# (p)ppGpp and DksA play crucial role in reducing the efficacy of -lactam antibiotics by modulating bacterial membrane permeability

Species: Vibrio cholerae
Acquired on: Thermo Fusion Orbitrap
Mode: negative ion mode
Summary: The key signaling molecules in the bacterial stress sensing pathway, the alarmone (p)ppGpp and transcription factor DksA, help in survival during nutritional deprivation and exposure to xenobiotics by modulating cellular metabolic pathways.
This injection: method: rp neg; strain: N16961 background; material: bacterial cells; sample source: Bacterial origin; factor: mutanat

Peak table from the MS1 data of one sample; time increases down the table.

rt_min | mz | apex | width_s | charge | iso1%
0.91 | 122.8940 | 2.1e4 | 19 | - | -
0.91 | 177.9127 | 1.9e4 | 12 | - | -
0.91 | 177.8448 | 1.9e4 | 23 | - | -
0.91 | 226.8240 | 1.5e4 | 16 | - | -
0.91 | 136.8941 | 1.4e4 | 28 | - | -
0.91 | 227.9368 | 1.3e4 | 11 | - | -
0.91 | 230.9913 | 1.3e4 | 7 | - | -
0.91 | 228.8461 | 1.2e4 | 14 | - | -
0.91 | 252.9638 | 1.2e4 | 9 | - | -
0.91 | 189.8706 | 1.1e4 | 30 | - | -
0.91 | 278.8286 | 1.0e4 | 9 | - | -
0.91 | 289.8904 | 8.3e3 | 14 | - | -
0.91 | 124.8910 | 7.5e3 | 12 | - | -
0.91 | 252.9603 | 6.3e3 | 9 | - | -
0.91 | 246.9265 | 5.5e3 | 16 | - | -
0.91 | 276.9885 | 3.9e3 | 12 | - | -
0.94 | 192.9288 | 3.2e4 | 11 | - | -
0.94 | 164.9272 | 2.1e4 | 27 | - | -
0.94 | 258.8191 | 2.0e4 | 19 | - | -
0.94 | 256.8221 | 2.0e4 | 18 | - | -
0.94 | 179.8419 | 1.9e4 | 19 | - | -
0.94 | 202.9778 | 1.6e4 | 11 | - | -
0.94 | 199.0377 | 1.6e4 | 16 | - | -
0.94 | 261.8134 | 1.3e4 | 11 | - | -
0.94 | 199.8994 | 1.3e4 | 64 | - | -
0.94 | 251.0774 | 1.2e4 | 7 | - | -
0.94 | 124.8944 | 1.0e4 | 25 | - | -
0.94 | 182.9000 | 1.0e4 | 25 | - | -
0.94 | 91.0120 | 8.7e3 | 35 | - | -
0.94 | 280.8255 | 8.3e3 | 11 | - | -
0.94 | 182.8967 | 7.7e3 | 21 | - | -
0.94 | 279.7673 | 7.4e3 | 14 | - | -
0.94 | 274.9553 | 6.5e3 | 9 | - | -
0.94 | 260.8161 | 6.4e3 | 11 | - | -
0.94 | 138.8900 | 5.9e3 | 16 | - | -
0.94 | 368.9996 | 5.5e3 | 23 | - | -
0.94 | 248.8872 | 4.5e3 | 14 | - | -
0.94 | 327.0100 | 3.8e3 | 14 | - | -
0.97 | 222.9837 | 3.2e4 | 11 | - | -
0.97 | 319.9474 | 3.0e4 | 9 | - | -
0.97 | 234.9396 | 1.7e4 | 9 | - | -
0.97 | 103.9200 | 1.4e4 | 92 | - | -
0.97 | 216.9668 | 1.4e4 | 11 | - | -
0.97 | 281.9137 | 1.4e4 | 11 | - | -
0.97 | 341.9294 | 1.2e4 | 7 | - | -
0.97 | 255.9290 | 1.1e4 | 11 | - | -
0.97 | 239.9739 | 9.8e3 | 7 | - | -
0.97 | 133.0326 | 7.4e3 | 9 | - | -
0.97 | 126.8899 | 5.2e3 | 19 | - | -
0.97 | 270.9654 | 4.5e3 | 9 | - | -
1.00 | 129.9756 | 3.3e4 | 12 | - | -
1.00 | 299.9191 | 2.1e4 | 19 | - | -
1.00 | 253.8269 | 1.7e4 | 19 | - | -
1.00 | 118.9267 | 1.5e4 | 108 | - | -
1.00 | 479.0324 | 1.4e4 | 11 | - | -
1.00 | 248.9219 | 1.2e4 | 50 | - | -
1.00 | 283.9029 | 1.0e4 | 12 | - | -
1.00 | 391.9005 | 8.3e3 | 57 | - | -
1.00 | 620.0541 | 5.5e3 | 37 | - | -
1.00 | 367.9064 | 4.6e3 | 11 | - | -
1.00 | 198.8948 | 4.3e3 | 14 | - | -
1.03 | 241.8922 | 1.8e4 | 53 | - | -
1.03 | 239.9875 | 1.3e4 | 11 | - | -
1.03 | 68.9955 | 1.3e4 | 11 | - | -
1.03 | 345.0107 | 1.2e4 | 12 | - | -
1.03 | 421.9459 | 1.0e4 | 9 | - | -
1.03 | 408.0064 | 6.3e3 | 14 | - | -
1.06 | 114.9339 | 2.7e4 | 150 | - | -
1.06 | 482.1869 | 2.0e4 | 9 | - | -
1.06 | 113.9888 | 1.9e4 | 30 | - | -
1.06 | 91.0139 | 1.3e4 | 39 | - | -
1.06 | 232.9319 | 1.2e4 | 182 | - | -
1.06 | 90.9941 | 9.1e3 | 19 | - | -
1.06 | 138.9067 | 6.7e3 | 19 | - | -
1.06 | 342.8250 | 6.0e3 | 71 | - | -
1.06 | 289.9369 | 5.8e3 | 11 | - | -
1.06 | 138.8910 | 5.8e3 | 28 | - | -
1.06 | 232.9445 | 4.7e3 | 7 | - | -
1.06 | 161.8756 | 4.5e3 | 41 | - | -
1.06 | 297.0706 | 4.3e3 | 7 | - | -
1.06 | 297.8273 | 3.6e3 | 14 | - | -
1.08 | 482.1023 | 2.9e4 | 9 | - | -
1.08 | 260.9943 | 2.6e4 | 9 | - | -
1.08 | 245.1144 | 2.5e4 | 7 | - | -
1.08 | 221.9469 | 2.1e4 | 39 | - | -
1.08 | 136.9097 | 1.4e4 | 37 | - | -
1.08 | 99.9256 | 1.3e4 | 189 | - | -
1.08 | 264.0025 | 1.1e4 | 7 | - | -
1.08 | 136.8628 | 9.2e3 | 12 | - | -
1.08 | 320.8644 | 9.0e3 | 90 | - | -
1.08 | 148.9389 | 7.6e3 | 48 | - | -
1.08 | 306.9997 | 7.2e3 | 7 | - | -
1.08 | 250.8877 | 4.7e3 | 18 | - | -
1.08 | 309.8796 | 4.7e3 | 14 | - | -
1.08 | 187.1087 | 3.9e3 | 9 | - | -
1.08 | 501.9122 | 3.9e3 | 14 | - | -
1.11 | 306.0499 | 2.1e4 | 11 | - | -
1.11 | 309.8565 | 1.6e4 | 44 | - | -
1.11 | 348.8593 | 1.5e4 | 181 | - | -
1.11 | 189.9315 | 1.4e4 | 78 | - | -
1.11 | 90.9926 | 1.4e4 | 37 | - | -
1.11 | 165.0226 | 1.0e4 | 9 | - | -
1.11 | 166.9961 | 9.8e3 | 14 | - | -
1.11 | 536.8229 | 9.1e3 | 34 | - | -
1.11 | 145.9416 | 7.9e3 | 76 | - | -
1.11 | 162.8933 | 6.5e3 | 60 | - | -
1.11 | 160.8926 | 4.4e3 | 18 | - | -
1.11 | 291.8747 | 3.3e3 | 19 | - | -
1.11 | 152.9253 | 3.3e3 | 21 | - | -
1.14 | 194.9243 | 2.1e4 | 92 | - | -
1.14 | 264.0726 | 1.9e4 | 14 | - | -
1.14 | 278.0551 | 1.8e4 | 11 | - | -
1.14 | 146.0821 | 1.5e4 | 9 | - | -
1.14 | 371.0919 | 1.1e4 | 9 | - | -
1.14 | 102.9334 | 8.6e3 | 71 | - | -
1.14 | 98.9557 | 8.4e3 | 136 | - | -
1.14 | 406.0118 | 7.9e3 | 14 | - | -
1.14 | 554.8335 | 7.0e3 | 18 | - | -
1.14 | 430.0383 | 6.6e3 | 21 | - | -
1.14 | 144.9431 | 5.5e3 | 55 | - | -
1.14 | 310.9312 | 4.5e3 | 11 | - | -
1.14 | 196.9219 | 4.0e3 | 21 | - | -
1.14 | 189.8614 | 3.8e3 | 35 | - | -
1.17 | 444.9730 | 3.1e4 | 14 | - | -
1.17 | 347.0531 | 3.0e4 | 14 | - | -
1.17 | 404.0146 | 2.7e4 | 14 | - | -
1.17 | 384.0330 | 2.6e4 | 9 | - | -
1.17 | 431.0337 | 2.0e4 | 14 | - | -
1.17 | 412.1463 | 1.8e4 | 9 | - | -
1.17 | 439.0965 | 1.8e4 | 18 | - | -
1.17 | 445.9816 | 1.5e4 | 14 | - | -
1.17 | 444.0329 | 1.5e4 | 12 | - | -
1.17 | 186.0188 | 1.4e4 | 7 | - | -
1.17 | 693.1195 | 1.3e4 | 9 | - | -
1.17 | 482.0310 | 1.3e4 | 16 | - | -
1.17 | 409.0517 | 1.2e4 | 14 | - | -
1.17 | 512.9603 | 1.1e4 | 14 | - | -
1.17 | 490.8175 | 1.1e4 | 41 | - | -
1.17 | 506.9732 | 9.3e3 | 7 | - | -
1.17 | 363.0479 | 8.5e3 | 9 | - | -
1.17 | 90.7730 | 7.3e3 | 44 | - | -
1.17 | 461.9760 | 7.0e3 | 7 | - | -
1.17 | 219.0511 | 6.5e3 | 11 | - | -
1.17 | 148.0614 | 6.0e3 | 51 | - | -
1.17 | 490.9785 | 5.7e3 | 12 | - | -
1.17 | 209.9354 | 4.6e3 | 18 | - | -
1.17 | 447.9812 | 4.6e3 | 11 | - | -
1.17 | 177.9570 | 4.3e3 | 23 | - | -
1.20 | 161.0454 | 2.9e4 | 11 | - | -
1.20 | 221.0667 | 2.7e4 | 11 | - | -
1.20 | 257.0435 | 2.2e4 | 9 | - | -
1.20 | 258.9508 | 1.6e4 | 7 | - | -
1.20 | 133.0154 | 1.3e4 | 9 | - | -
1.20 | 286.0172 | 1.2e4 | 7 | - | -
1.20 | 179.0073 | 9.8e3 | 7 | - | -
1.20 | 149.0454 | 9.8e3 | 9 | - | -
1.20 | 365.9893 | 9.2e3 | 7 | - | -
1.20 | 297.9537 | 8.6e3 | 7 | - | -
1.20 | 305.0182 | 7.3e3 | 12 | - | -
1.20 | 99.0449 | 4.2e3 | 16 | - | -
1.20 | 104.9280 | 3.2e3 | 14 | - | -
1.23 | 148.9187 | 1.8e4 | 94 | - | -
1.23 | 242.0284 | 1.7e4 | 11 | - | -
1.23 | 114.0195 | 1.6e4 | 19 | - | -
1.23 | 362.8756 | 9.8e3 | 182 | - | -
1.23 | 112.0168 | 9.4e3 | 7 | - | -
1.23 | 273.9661 | 7.8e3 | 9 | - | -
1.23 | 231.9995 | 7.4e3 | 9 | - | -
1.23 | 171.0298 | 5.7e3 | 9 | - | -
1.23 | 73.0293 | 3.9e3 | 12 | - | -
1.23 | 375.8437 | 3.8e3 | 14 | - | -
1.26 | 146.9829 | 2.2e4 | 9 | - | -
1.26 | 223.9181 | 2.1e4 | 7 | - | -
1.26 | 283.9294 | 1.9e4 | 9 | - | -
1.26 | 204.9935 | 1.6e4 | 9 | - | -
1.26 | 188.9492 | 1.4e4 | 7 | - | -
1.26 | 218.9824 | 1.4e4 | 7 | - | -
1.26 | 189.9570 | 1.3e4 | 7 | - | -
1.26 | 301.9346 | 1.2e4 | 9 | - | -
1.26 | 190.9495 | 1.1e4 | 7 | - | -
1.26 | 229.9525 | 1.1e4 | 9 | - | -
1.26 | 176.9982 | 1.1e4 | 12 | - | -
1.26 | 259.0186 | 1.1e4 | 11 | - | -
1.26 | 273.9006 | 9.6e3 | 7 | - | -
1.26 | 272.9581 | 9.4e3 | 11 | - | -
1.26 | 254.9760 | 5.2e3 | 7 | - | -
1.26 | 237.9243 | 5.1e3 | 14 | - | -
1.26 | 369.9220 | 4.9e3 | 12 | - | -
1.26 | 88.0402 | 4.4e3 | 9 | - | -
1.26 | 190.8883 | 4.2e3 | 25 | - | -
1.26 | 193.0354 | 4.1e3 | 23 | - | -
1.29 | 307.0801 | 1.9e4 | 12 | - | -
1.29 | 328.0587 | 1.8e4 | 12 | - | -
1.29 | 234.0621 | 1.7e4 | 16 | - | -
1.29 | 405.0741 | 1.2e4 | 9 | - | -
1.29 | 171.9468 | 7.2e3 | 7 | - | -
1.29 | 264.0104 | 6.4e3 | 9 | - | -
1.29 | 521.1041 | 6.1e3 | 7 | - | -
1.32 | 132.8677 | 3.6e4 | 46 | - | -
1.32 | 130.0508 | 1.9e4 | 18 | - | -
1.32 | 292.9664 | 1.6e4 | 9 | - | -
1.32 | 216.0312 | 1.5e4 | 9 | - | -
1.32 | 143.8650 | 5.8e3 | 87 | - | -
1.35 | 148.0436 | 2.2e4 | 9 | - | -
1.35 | 325.0890 | 1.5e4 | 11 | - | -
1.35 | 118.0508 | 1.2e4 | 14 | - | -
1.35 | 249.0552 | 9.0e3 | 12 | - | -
1.35 | 141.8679 | 7.9e3 | 94 | - | -
1.35 | 93.0456 | 7.7e3 | 11 | - | -
1.35 | 700.0777 | 5.9e3 | 19 | - | -
1.35 | 295.9742 | 5.6e3 | 11 | - | -
1.35 | 293.9742 | 4.8e3 | 7 | - | -
1.38 | 257.9997 | 2.6e4 | 7 | - | -
1.38 | 250.9529 | 1.0e4 | 7 | - | -
1.38 | 236.0052 | 9.7e3 | 7 | - | -
1.38 | 363.0350 | 6.6e3 | 23 | - | -
1.38 | 205.0231 | 6.3e3 | 11 | - | -
1.38 | 311.8520 | 5.5e3 | 67 | - | -
1.38 | 123.0213 | 4.0e3 | 9 | - | -
1.38 | 658.9861 | 3.2e3 | 21 | - | -
1.41 | 284.9579 | 3.5e4 | 9 | - | -
1.41 | 294.8922 | 3.1e4 | 7 | - | -
1.41 | 269.9556 | 2.7e4 | 9 | - | -
1.41 | 267.9552 | 2.7e4 | 7 | - | -
1.41 | 251.9828 | 2.4e4 | 9 | - | -
1.41 | 256.0045 | 2.3e4 | 7 | - | -
1.41 | 352.9064 | 2.0e4 | 7 | - | -
1.41 | 333.9819 | 2.0e4 | 7 | - | -
1.41 | 302.9240 | 1.9e4 | 7 | - | -
1.41 | 242.8876 | 1.8e4 | 73 | - | -
1.41 | 286.8605 | 1.7e4 | 7 | - | -
1.41 | 380.9403 | 1.6e4 | 7 | - | -
1.41 | 308.9584 | 1.6e4 | 7 | - | -
1.41 | 240.9241 | 1.5e4 | 7 | - | -
1.41 | 197.8898 | 1.5e4 | 28 | - | -
1.41 | 283.9994 | 1.4e4 | 9 | - | -
1.41 | 303.9359 | 1.4e4 | 9 | - | -
1.41 | 362.9354 | 1.4e4 | 7 | - | -
1.41 | 221.9501 | 1.3e4 | 7 | - | -
1.41 | 232.8587 | 1.2e4 | 27 | - | -
1.41 | 308.0989 | 1.2e4 | 12 | - | -
1.41 | 271.9511 | 1.2e4 | 7 | - | -
1.41 | 234.8558 | 1.1e4 | 35 | - | -
1.41 | 264.9003 | 1.1e4 | 7 | - | -
1.41 | 329.9430 | 1.1e4 | 7 | - | -
1.41 | 191.8550 | 1.1e4 | 34 | - | -
1.41 | 181.9804 | 1.1e4 | 9 | - | -
1.41 | 319.9704 | 1.0e4 | 7 | - | -
1.41 | 247.8976 | 1.0e4 | 7 | - | -
1.41 | 274.9292 | 9.8e3 | 7 | - | -
1.41 | 166.0509 | 9.7e3 | 11 | - | -
1.41 | 325.9872 | 9.6e3 | 7 | - | -
1.41 | 266.8973 | 8.6e3 | 7 | - | -
1.41 | 337.9431 | 8.0e3 | 7 | - | -
1.41 | 185.8656 | 7.9e3 | 46 | - | -
1.41 | 352.9453 | 7.8e3 | 7 | - | -
1.41 | 346.8718 | 7.4e3 | 7 | - | -
1.41 | 249.8943 | 7.4e3 | 9 | - | -
1.41 | 215.0174 | 6.4e3 | 7 | - | -
1.41 | 448.9277 | 6.0e3 | 7 | - | -
1.41 | 257.9263 | 5.8e3 | 7 | - | -
1.41 | 269.9065 | 4.7e3 | 149 | - | -
1.41 | 192.9589 | 4.0e3 | 9 | - | -
1.41 | 106.9435 | 4.0e3 | 44 | - | -
1.41 | 209.0043 | 2.7e3 | 18 | - | -
1.44 | 91.0142 | 1.6e4 | 23 | - | -
1.44 | 111.0085 | 1.4e4 | 7 | - | -
1.44 | 218.0671 | 7.2e3 | 14 | - | -
1.44 | 173.0203 | 7.1e3 | 7 | - | -
1.44 | 91.2348 | 6.9e3 | 42 | - | -
1.44 | 302.8989 | 6.8e3 | 170 | - | -
1.44 | 153.8998 | 5.7e3 | 23 | - | -
1.44 | 257.8567 | 4.7e3 | 39 | - | -
1.44 | 126.8808 | 4.6e3 | 35 | - | -
1.44 | 163.9134 | 4.5e3 | 80 | - | -
1.47 | 245.9470 | 1.4e4 | 16 | - | -
1.47 | 134.8660 | 1.4e4 | 46 | - | -
1.47 | 168.8870 | 4.1e3 | 19 | - | -
1.47 | 161.9135 | 3.9e3 | 18 | - | -
1.47 | 329.8385 | 3.8e3 | 19 | - | -
1.47 | 165.8943 | 3.4e3 | 23 | - | -
1.50 | 259.0073 | 2.6e4 | 14 | - | -
1.50 | 307.8562 | 1.6e4 | 71 | - | -
1.50 | 173.0087 | 1.1e4 | 7 | - | -
1.50 | 290.9403 | 9.9e3 | 11 | - | -
1.50 | 199.9414 | 8.5e3 | 12 | - | -
1.50 | 223.8395 | 8.5e3 | 65 | - | -
1.50 | 119.9074 | 8.2e3 | 46 | - | -
1.50 | 229.9372 | 6.8e3 | 88 | - | -
1.50 | 246.8645 | 6.3e3 | 55 | - | -
1.50 | 226.8240 | 6.3e3 | 25 | - | -
1.50 | 160.8926 | 6.0e3 | 57 | - | -
1.50 | 250.9211 | 4.8e3 | 85 | - | -
1.50 | 369.8439 | 4.7e3 | 39 | - | -
1.50 | 391.8878 | 4.7e3 | 16 | - | -
1.53 | 134.8647 | 2.1e4 | 44 | - | -
1.53 | 216.8771 | 1.9e4 | 51 | - | -
1.53 | 261.8511 | 1.5e4 | 71 | - | -
1.53 | 136.8630 | 1.0e4 | 28 | - | -
1.53 | 156.0301 | 1.0e4 | 16 | - | -
1.53 | 224.9089 | 9.4e3 | 41 | - | -
1.53 | 182.9193 | 8.9e3 | 19 | - | -
1.53 | 247.8926 | 7.2e3 | 12 | - | -
1.53 | 186.8976 | 6.8e3 | 67 | - | -
1.53 | 218.8757 | 6.6e3 | 12 | - | -
1.53 | 232.9885 | 4.7e3 | 9 | - | -
1.53 | 330.8993 | 4.4e3 | 11 | - | -
1.53 | 178.9490 | 4.0e3 | 18 | - | -
1.53 | 172.8301 | 3.5e3 | 11 | - | -
1.56 | 352.8538 | 3.2e4 | 154 | - | -
1.56 | 216.8804 | 2.5e4 | 14 | - | -
1.56 | 241.8991 | 1.6e4 | 30 | - | -
1.56 | 209.9190 | 1.6e4 | 83 | - | -
1.56 | 420.8413 | 1.6e4 | 60 | - | -
1.56 | 143.9353 | 1.3e4 | 158 | - | -
1.56 | 123.9463 | 1.1e4 | 69 | - | -
1.56 | 167.0210 | 1.1e4 | 11 | - | -
1.56 | 163.8973 | 1.0e4 | 46 | - | -
1.56 | 228.9048 | 9.0e3 | 18 | - | -
1.56 | 188.9331 | 7.8e3 | 53 | - | -
1.56 | 203.1038 | 7.3e3 | 11 | - | -
1.56 | 287.9415 | 7.3e3 | 11 | - | -
1.56 | 259.0406 | 5.5e3 | 9 | - | -
1.56 | 193.8155 | 5.4e3 | 11 | - | -
1.56 | 117.9357 | 5.1e3 | 78 | - | -
1.56 | 220.8453 | 5.1e3 | 35 | - | -
1.56 | 165.9291 | 4.8e3 | 30 | - | -
1.56 | 118.9326 | 4.7e3 | 46 | - | -
1.56 | 159.8937 | 4.5e3 | 143 | - | -
1.56 | 181.9174 | 4.2e3 | 32 | - | -
1.56 | 304.8696 | 4.1e3 | 16 | - | -
1.59 | 161.0454 | 2.6e4 | 14 | - | -
1.59 | 226.9093 | 2.0e4 | 16 | - | -
1.59 | 257.0435 | 1.7e4 | 12 | - | -
1.59 | 280.9893 | 1.7e4 | 14 | - | -
1.59 | 213.0017 | 1.4e4 | 14 | - | -
1.59 | 275.9975 | 1.3e4 | 14 | - | -
1.59 | 260.9165 | 1.3e4 | 85 | - | -
1.59 | 279.9081 | 1.2e4 | 14 | - | -
1.59 | 277.8769 | 9.2e3 | 94 | - | -
1.59 | 143.0348 | 9.0e3 | 62 | - | -
1.59 | 194.8557 | 6.8e3 | 18 | - | -
1.59 | 306.9271 | 6.0e3 | 12 | - | -
1.59 | 290.9450 | 6.0e3 | 11 | - | -
1.59 | 297.9794 | 5.9e3 | 11 | - | -
1.59 | 350.8584 | 5.5e3 | 97 | - | -
1.59 | 312.9270 | 5.3e3 | 11 | - | -
1.59 | 168.8361 | 4.8e3 | 11 | - | -
1.59 | 340.9933 | 4.2e3 | 19 | - | -
1.59 | 197.8522 | 4.0e3 | 16 | - | -
1.59 | 324.9428 | 4.0e3 | 18 | - | -
1.62 | 221.0667 | 3.0e4 | 12 | - | -
1.62 | 357.9243 | 1.6e4 | 16 | - | -
1.62 | 250.1329 | 1.5e4 | 18 | - | -
1.62 | 209.9491 | 1.4e4 | 64 | - | -
1.62 | 149.0454 | 1.2e4 | 12 | - | -
1.62 | 248.9785 | 7.9e3 | 11 | - | -
1.62 | 319.9838 | 6.9e3 | 12 | - | -
1.62 | 159.8786 | 6.7e3 | 55 | - | -
1.62 | 170.8332 | 6.7e3 | 28 | - | -
1.62 | 263.9574 | 6.5e3 | 23 | - | -
1.62 | 286.9084 | 4.4e3 | 65 | - | -
1.62 | 281.9051 | 4.0e3 | 11 | - | -
1.62 | 620.0542 | 4.0e3 | 12 | - | -
1.62 | 343.8674 | 3.4e3 | 14 | - | -
1.62 | 90.7735 | 3.3e3 | 27 | - | -
1.62 | 278.8534 | 3.2e3 | 11 | - | -
1.65 | 169.0118 | 1.6e4 | 18 | - | -
1.65 | 328.9039 | 1.1e4 | 51 | - | -
1.65 | 208.9346 | 1.1e4 | 92 | - | -
1.65 | 245.1144 | 1.0e4 | 11 | - | -
1.65 | 284.0625 | 9.7e3 | 11 | - | -
1.65 | 102.9486 | 9.5e3 | 83 | - | -
1.65 | 275.9062 | 8.9e3 | 168 | - | -
1.65 | 223.9630 | 7.5e3 | 90 | - | -
1.65 | 295.9052 | 5.9e3 | 53 | - | -
1.65 | 220.8732 | 4.8e3 | 12 | - | -
1.65 | 261.8661 | 4.7e3 | 11 | - | -
1.65 | 150.9343 | 3.5e3 | 27 | - | -
1.65 | 282.8802 | 3.2e3 | 23 | - | -
1.65 | 182.9547 | 2.9e3 | 46 | - | -
1.67 | 267.8481 | 3.4e4 | 85 | - | -
1.67 | 236.9296 | 2.6e4 | 175 | - | -
1.67 | 163.9413 | 2.2e4 | 163 | - | -
1.67 | 277.1519 | 2.1e4 | 19 | - | -
1.67 | 173.0090 | 1.4e4 | 12 | - | -
1.67 | 173.9261 | 1.2e4 | 150 | - | -
1.67 | 129.9362 | 1.1e4 | 165 | - | -
1.67 | 101.9408 | 9.6e3 | 87 | - | -
1.67 | 243.0624 | 6.7e3 | 14 | - | -
1.67 | 211.9145 | 6.1e3 | 165 | - | -
1.67 | 309.8797 | 5.5e3 | 23 | - | -
1.67 | 244.8847 | 5.3e3 | 80 | - | -
1.67 | 247.8850 | 4.9e3 | 41 | - | -
1.67 | 157.8629 | 4.7e3 | 53 | - | -
1.67 | 199.8868 | 4.6e3 | 48 | - | -
1.67 | 213.8831 | 4.6e3 | 55 | - | -
1.67 | 245.0781 | 3.8e3 | 12 | - | -
1.67 | 384.9356 | 3.5e3 | 18 | - | -
1.67 | 226.9008 | 3.0e3 | 23 | - | -
